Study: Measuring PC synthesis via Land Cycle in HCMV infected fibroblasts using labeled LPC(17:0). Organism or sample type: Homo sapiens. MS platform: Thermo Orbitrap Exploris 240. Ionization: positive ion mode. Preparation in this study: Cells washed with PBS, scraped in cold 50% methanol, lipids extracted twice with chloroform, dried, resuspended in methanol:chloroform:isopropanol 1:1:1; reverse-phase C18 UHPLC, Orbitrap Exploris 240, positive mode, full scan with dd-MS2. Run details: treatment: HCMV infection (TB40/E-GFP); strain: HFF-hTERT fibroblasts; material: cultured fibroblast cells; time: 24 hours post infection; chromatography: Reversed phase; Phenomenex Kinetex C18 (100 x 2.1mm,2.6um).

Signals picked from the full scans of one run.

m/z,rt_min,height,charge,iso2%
645.5445,8.73,9.7e4,-,-
806.6036,8.73,7.0e4,-,-
829.7156,8.74,7.9e5,1,15
746.6660,8.74,4.8e5,1,-
478.4493,8.74,6.7e4,-,-
813.6843,8.75,6.9e5,-,-
868.6792,8.75,4.8e5,1,19
601.5232,8.75,1.0e5,-,-
785.6252,8.75,9.9e4,-,-
827.6709,8.75,9.6e4,-,-
654.6188,8.75,8.3e4,-,-
521.3668,8.75,7.9e4,-,-
905.6692,8.77,3.0e5,-,-
892.7600,8.77,9.5e4,-,-
922.6600,8.77,8.8e4,1,-
895.6410,8.77,8.1e4,-,-
655.6224,8.77,7.2e4,-,-
838.1832,8.77,6.8e4,-,-
548.5039,8.78,1.2e5,-,-
672.6295,8.78,1.2e5,1,-
809.6745,8.78,8.8e4,-,-
790.6567,8.78,7.3e4,-,-
592.6023,8.79,1.0e5,-,-
636.5587,8.80,7.2e5,1,-
734.6660,8.80,1.5e5,1,-
906.6721,8.80,1.4e5,-,-
688.5877,8.80,1.3e5,-,-
655.5273,8.80,1.3e5,1,-
899.6523,8.80,8.3e4,1,-
715.6972,8.81,7.6e5,1,14
696.6503,8.81,6.5e5,1,-
339.2894,8.81,5.5e5,1,-
668.6188,8.81,4.1e5,1,-
754.6723,8.81,4.0e5,1,-
596.5660,8.81,3.5e5,1,-
706.6132,8.81,3.3e5,1,-
856.6788,8.81,2.7e5,1,-
647.5010,8.81,2.4e5,1,-
609.5452,8.81,2.2e5,-,-
768.6894,8.81,2.1e5,1,-
711.7329,8.81,1.8e5,1,-
650.5718,8.81,1.7e5,1,-
344.3208,8.81,1.6e5,-,-
675.5336,8.81,1.6e5,1,-
522.5247,8.81,1.4e5,-,-
824.6141,8.81,1.3e5,1,-
689.5893,8.81,1.1e5,-,-
701.6812,8.81,1.1e5,-,-
670.5788,8.81,1.1e5,1,-
790.7085,8.81,1.1e5,1,-
798.6814,8.81,1.1e5,-,-
772.6824,8.81,1.0e5,-,-
699.5151,8.81,9.8e4,-,-
565.5667,8.81,9.5e4,-,-
653.5829,8.81,8.8e4,-,-
753.6774,8.81,8.4e4,-,-
673.6513,8.81,8.1e4,-,-
1002.7813,8.81,7.8e4,-,-
967.6399,8.81,7.5e4,-,-
759.7047,8.81,7.3e4,-,-
1240.0663,8.81,6.9e4,1,-
814.7144,8.82,7.7e5,-,-
836.6958,8.82,7.6e5,-,-
863.6959,8.82,1.9e5,1,-
776.6521,8.82,1.2e5,-,-
915.8335,8.82,9.4e4,1,-
660.6315,8.83,1.5e5,1,-
642.6171,8.83,1.5e5,-,-
549.5239,8.85,9.6e4,-,-
668.6553,8.85,7.2e4,-,-
681.6028,8.86,3.0e5,1,21
826.6674,8.86,1.7e5,-,-
589.5167,8.86,1.4e5,-,-
850.6307,8.86,1.3e5,1,-
862.7133,8.86,1.2e5,-,-
567.5351,8.86,9.1e4,-,-
786.7183,8.86,7.4e4,-,-
721.5955,8.87,8.8e5,1,11
716.6401,8.87,6.7e5,1,10
800.7339,8.87,4.8e5,1,-
828.6478,8.87,3.5e5,1,-
749.7286,8.87,2.2e5,-,-
737.7498,8.87,1.9e5,1,-
658.6104,8.87,1.9e5,1,-
648.6094,8.87,1.7e5,-,-
575.5013,8.87,1.4e5,-,-
324.3625,8.87,1.1e5,-,-
586.5921,8.87,8.7e4,-,-
840.7294,8.87,7.8e4,-,-
748.7346,8.87,7.1e4,-,-
660.5689,8.87,6.8e4,-,-
826.7132,8.88,5.4e5,1,14
848.6953,8.88,5.0e5,1,18
709.7184,8.88,2.1e5,1,-
732.6293,8.88,1.3e5,1,-
654.6392,8.88,8.6e4,-,-
894.6943,8.89,2.3e5,1,-
663.4955,8.89,1.6e5,1,-
808.7031,8.89,9.0e4,-,-
1037.6335,8.89,8.0e4,-,-
775.6396,8.89,7.1e4,-,-
684.6138,8.90,8.1e5,1,10
481.4251,8.90,7.7e5,1,-
537.5236,8.90,7.0e5,-,-
577.5168,8.90,6.3e5,1,-
426.3660,8.90,3.0e5,-,-
715.5091,8.90,1.3e5,-,-
688.1999,8.90,9.1e4,-,-
624.5584,8.91,6.9e5,1,-
555.5346,8.91,5.9e5,1,-
538.5271,8.91,4.0e5,-,-
656.6545,8.91,3.3e5,1,-
652.5877,8.91,2.6e5,1,-
669.5773,8.91,1.6e5,-,-
1241.1312,8.91,7.9e4,-,-
665.4601,8.91,7.1e4,-,-
792.5657,8.91,7.0e4,-,-
735.7339,8.92,7.2e5,1,-
703.6971,8.92,6.1e5,1,14
775.7463,8.92,6.1e5,1,21
674.6251,8.92,5.7e5,1,15
332.3208,8.92,4.3e5,1,-
696.6078,8.92,3.0e5,1,-
802.6680,8.92,2.9e5,-,-
1244.0609,8.92,2.7e5,1,39
657.5848,8.92,2.4e5,-,-
1318.2317,8.92,2.3e5,1,-
784.7200,8.92,1.9e5,1,-
692.6657,8.92,1.8e5,-,-
1295.1461,8.92,1.7e5,1,-
721.7183,8.92,1.5e5,-,-
1174.0542,8.92,1.4e5,1,-
686.5852,8.92,1.2e5,1,-
761.7289,8.92,1.1e5,-,-
625.5400,8.92,9.5e4,-,-
662.5382,8.92,9.3e4,-,-
733.6984,8.92,9.0e4,-,-
846.6811,8.92,8.6e4,-,-
264.2686,8.92,7.9e4,-,-
277.1798,8.92,7.2e4,-,-
584.5659,8.93,7.1e5,1,9
658.5784,8.93,6.0e5,1,12
612.6078,8.93,2.6e5,-,-
707.7026,8.93,2.2e5,1,-
1221.0968,8.93,1.9e5,1,-
613.6110,8.93,1.8e5,-,-
774.7493,8.93,1.5e5,-,-
786.6805,8.93,1.0e5,-,-
692.6366,8.93,1.0e5,-,-
707.5420,8.93,1.0e5,-,-
793.7568,8.93,9.8e4,-,-
613.1823,8.93,9.6e4,-,-
221.1172,8.93,9.1e4,-,-
747.7059,8.93,9.0e4,-,-
705.5820,8.93,7.7e4,-,-
350.3781,8.93,7.7e4,-,-
907.2601,8.93,6.8e4,-,-
741.6765,8.94,2.6e5,-,-
738.5983,8.94,1.7e5,1,-
672.5951,8.94,1.6e5,1,-
736.6812,8.94,1.0e5,-,-
702.5866,8.94,8.6e4,-,-
687.5146,8.95,8.9e5,1,7
635.5010,8.95,8.2e5,1,-
1211.1095,8.95,7.2e5,1,33
756.6884,8.95,5.0e5,1,12
663.5340,8.95,3.9e5,1,-
844.6788,8.95,3.8e5,-,-
818.7186,8.95,3.7e5,1,-
1260.0739,8.95,2.7e5,1,34
534.5244,8.95,2.5e5,1,-
681.4987,8.95,2.4e5,1,-
628.5869,8.95,2.3e5,1,-
749.4853,8.95,2.2e5,1,-
700.6318,8.95,2.1e5,1,-
803.6717,8.95,1.5e5,-,-
694.5382,8.95,1.2e5,-,-
1293.1480,8.95,1.2e5,1,-
685.5164,8.95,8.7e4,-,-
817.4727,8.95,8.6e4,-,-
661.6499,8.95,8.2e4,-,-
818.6612,8.95,8.0e4,1,-
1187.9979,8.95,7.8e4,-,-
995.7151,8.95,7.7e4,-,-
823.4902,8.95,7.6e4,-,-
1312.1596,8.95,7.1e4,-,-
377.1960,8.95,6.9e4,-,-
677.4861,8.96,2.4e5,1,35
755.5024,8.96,2.1e5,1,-
704.5039,8.96,1.8e5,-,-
697.6536,8.96,9.0e4,-,-
844.7334,8.96,6.6e4,-,-
670.6346,8.97,4.4e5,1,-
657.5430,8.97,1.0e5,-,-
766.6545,8.97,9.2e4,1,-
845.6823,8.99,2.3e5,-,-
314.2771,8.99,2.0e5,-,-
1009.8041,8.99,1.8e5,1,-
601.5196,8.99,1.2e5,-,-
366.3730,8.99,8.0e4,-,-
887.7256,8.99,7.4e4,-,-
451.3612,8.99,7.2e4,-,-
834.5238,8.99,7.0e4,-,-
784.6662,9.00,1.3e5,1,-
882.6947,9.00,1.2e5,-,-
876.6846,9.00,7.4e4,-,-
563.5398,9.01,2.4e5,1,-
680.7031,9.01,1.0e5,1,-
603.5326,9.02,2.8e5,1,-
606.6184,9.02,2.7e5,1,-
682.6712,9.02,1.6e5,1,-
828.6838,9.02,1.4e5,1,-
699.4937,9.02,6.6e4,-,-
669.5430,9.03,4.9e5,1,12
725.7492,9.03,3.8e5,1,-
850.7112,9.03,2.5e5,1,-
729.7131,9.03,7.9e4,-,-
664.5877,9.04,8.2e5,1,12
646.6102,9.04,4.9e5,1,-
748.6818,9.04,4.3e5,1,-
339.2894,9.04,2.6e5,1,-
828.7294,9.04,2.4e5,-,-
710.6657,9.04,2.1e5,1,-
536.5401,9.04,2.0e5,-,-
768.6900,9.04,1.2e5,1,-
460.3058,9.04,1.2e5,-,-
872.7012,9.04,1.0e5,-,-
661.5166,9.04,1.0e5,1,-
650.5742,9.04,9.8e4,-,-
734.6661,9.04,9.6e4,1,-
711.7334,9.04,7.6e4,-,-
713.5299,9.04,6.6e4,-,-
674.6461,9.05,3.8e5,1,-
696.6266,9.05,1.9e5,1,-
682.6345,9.05,1.7e5,1,-
668.6551,9.05,1.4e5,1,-
775.7684,9.05,1.2e5,-,-
689.5499,9.05,7.9e4,-,-
623.5606,9.05,7.7e4,-,-
605.5505,9.06,8.6e5,1,11
656.6350,9.06,2.9e5,1,-
940.8541,9.06,8.1e4,1,-
675.5536,9.07,6.5e5,1,9
870.6946,9.07,5.5e5,1,-
740.6766,9.07,3.2e5,-,-
923.8277,9.07,9.7e4,1,-
1024.9468,9.07,7.8e4,-,-
945.8094,9.07,6.9e4,-,-
876.7289,9.07,6.7e4,-,-
632.6344,9.08,5.0e5,1,10
509.4565,9.08,1.7e5,1,-
786.6368,9.08,9.3e4,1,-
733.7546,9.08,8.8e4,-,-
776.7692,9.08,7.9e4,-,-
355.0700,9.08,6.8e4,-,-
672.6267,9.09,7.3e5,1,-
772.2740,9.09,6.5e5,1,54
751.7658,9.09,6.1e5,1,14
852.6833,9.09,1.6e5,-,-
690.6036,9.09,1.4e5,1,-
792.6711,9.09,8.4e4,-,-
737.7497,9.10,8.3e5,1,15
777.7622,9.10,2.3e5,1,-
763.7457,9.10,1.9e5,1,-
723.7340,9.10,1.6e5,1,-
862.7114,9.10,1.4e5,1,-
840.7292,9.10,1.2e5,-,-
676.6412,9.10,1.1e5,1,-
662.6257,9.10,7.6e4,-,-
708.6289,9.11,1.2e5,1,-
589.5167,9.13,8.9e4,-,-
278.2454,9.13,7.0e4,-,-
313.2737,9.14,5.9e5,1,-
656.6553,9.14,2.3e5,1,-
878.6995,9.14,1.7e5,1,-
628.6224,9.14,1.6e5,1,-
717.7128,9.14,1.4e5,1,-
728.6947,9.14,1.2e5,1,-
853.6869,9.14,1.1e5,-,-
789.7619,9.14,9.6e4,1,-
644.6340,9.15,8.7e5,1,13
327.2894,9.15,3.7e5,1,-
763.7667,9.15,3.5e5,1,16
666.6033,9.15,3.3e5,1,15
750.6973,9.15,1.7e5,1,-
638.5743,9.15,1.6e5,1,-
586.5769,9.15,1.2e5,1,-
607.5067,9.15,8.0e4,-,-
607.5666,9.15,8.0e4,1,-
659.5199,9.15,7.8e4,-,-
822.6747,9.15,7.2e4,-,-
355.3207,9.15,7.1e4,-,-
812.6528,9.15,6.6e4,1,-
341.3050,9.16,4.4e5,-,-
678.6038,9.16,1.4e5,1,-
677.5498,9.16,9.7e4,1,-
701.5293,9.16,9.5e4,1,-
683.5583,9.16,9.0e4,-,-
598.5816,9.16,8.4e4,-,-
698.6660,9.17,2.7e5,1,-
671.5603,9.17,1.8e5,1,-
670.6341,9.17,1.8e5,1,-
611.5609,9.17,9.6e4,1,-
649.5163,9.17,9.0e4,1,-
762.6970,9.17,7.9e4,-,-
684.6510,9.17,7.7e4,-,-
770.7048,9.17,7.2e4,-,-
684.6303,9.18,5.7e5,1,15
896.7103,9.18,1.6e5,1,20
288.9219,9.18,1.2e5,-,-
831.7270,9.18,9.2e4,1,-
649.5921,9.19,2.4e5,1,-
768.7235,9.19,1.0e5,1,-
631.5659,9.19,7.9e4,1,-
548.5403,9.21,1.4e5,1,-
689.5849,9.21,9.0e4,1,-
631.6141,9.23,1.2e5,1,-
676.6605,9.23,8.8e4,1,-
906.2595,9.25,6.2e5,1,81
858.6946,9.25,1.0e5,-,-
660.6275,9.26,7.2e5,1,-
739.7654,9.26,6.2e5,1,13
830.6638,9.26,3.0e5,1,16
654.6033,9.26,2.6e5,1,-
620.6340,9.26,2.3e5,1,-
765.7618,9.26,1.9e5,1,-
843.7310,9.26,1.5e5,1,-
738.6975,9.26,1.5e5,1,-
725.7497,9.26,1.3e5,1,-
617.5475,9.26,1.2e5,1,-
852.6458,9.26,9.8e4,1,-
595.5668,9.26,9.7e4,1,-
664.6402,9.26,7.1e4,-,-
696.6872,9.26,6.6e4,-,-
659.5588,9.27,1.6e5,1,-
686.6211,9.27,8.0e4,-,-
686.6426,9.31,2.7e5,1,-
765.7816,9.32,2.0e5,1,16
791.7776,9.32,1.4e5,1,-
409.1622,9.32,6.6e4,-,-
777.7611,9.33,7.1e5,1,14
737.7496,9.33,5.8e5,1,-
676.6408,9.33,3.6e5,1,10
694.6818,9.33,1.9e5,1,-
776.7654,9.33,1.7e5,-,-
614.6236,9.33,1.7e5,1,-
688.6006,9.33,1.6e5,1,-
709.7186,9.33,1.6e5,1,-
1322.2641,9.33,1.5e5,1,45
740.6151,9.33,1.3e5,1,-
763.7475,9.33,1.2e5,1,-
884.7101,9.33,1.1e5,-,-
723.7341,9.33,1.1e5,1,-
697.6277,9.33,9.1e4,-,-
735.7145,9.33,8.2e4,-,-
694.6523,9.33,7.9e4,-,-
795.7724,9.34,1.0e5,1,-
679.4307,9.35,2.6e5,1,-
780.5514,9.35,2.3e5,1,-
766.5354,9.36,6.7e4,-,-
803.7773,9.37,6.9e4,-,-
684.6863,9.38,7.2e5,1,11
658.6496,9.38,7.1e5,1,13
776.7138,9.38,9.8e4,-,-
600.5919,9.38,9.2e4,-,-
697.5739,9.38,8.6e4,-,-
712.6453,9.39,7.0e5,1,12
481.4251,9.39,5.2e5,1,-
327.2894,9.39,4.1e5,1,-
453.3937,9.39,3.9e5,1,-
777.7826,9.39,3.2e5,1,17
692.6185,9.39,1.5e5,-,-
697.6091,9.39,1.4e5,-,-
804.6838,9.39,1.2e5,-,-
355.3208,9.39,1.0e5,-,-
691.5275,9.39,1.0e5,1,-
743.5418,9.39,9.2e4,-,-
313.2737,9.39,8.5e4,-,-
752.6760,9.39,7.4e4,-,-
855.7035,9.39,6.9e4,-,-
509.4561,9.40,4.4e5,1,-
1230.1175,9.40,2.1e5,1,-
785.7225,9.40,1.5e5,-,-
1300.1222,9.41,2.6e5,1,53
1032.8803,9.41,1.6e5,1,-
713.5477,9.41,1.6e5,-,-
285.2787,9.41,1.2e5,-,-
733.5381,9.41,1.0e5,-,-
880.7147,9.41,9.1e4,-,-
1296.1714,9.41,8.5e4,-,-
885.7135,9.41,8.5e4,-,-
299.0617,9.41,7.3e4,-,-
709.5287,9.43,3.8e5,1,-
724.6806,9.43,3.0e5,1,-
1288.1021,9.43,1.2e5,1,-
660.6143,9.43,1.0e5,-,-
773.5046,9.43,1.0e5,-,-
854.6994,9.43,1.0e5,-,-
1023.7486,9.43,9.5e4,-,-
669.6136,9.44,6.8e5,-,-
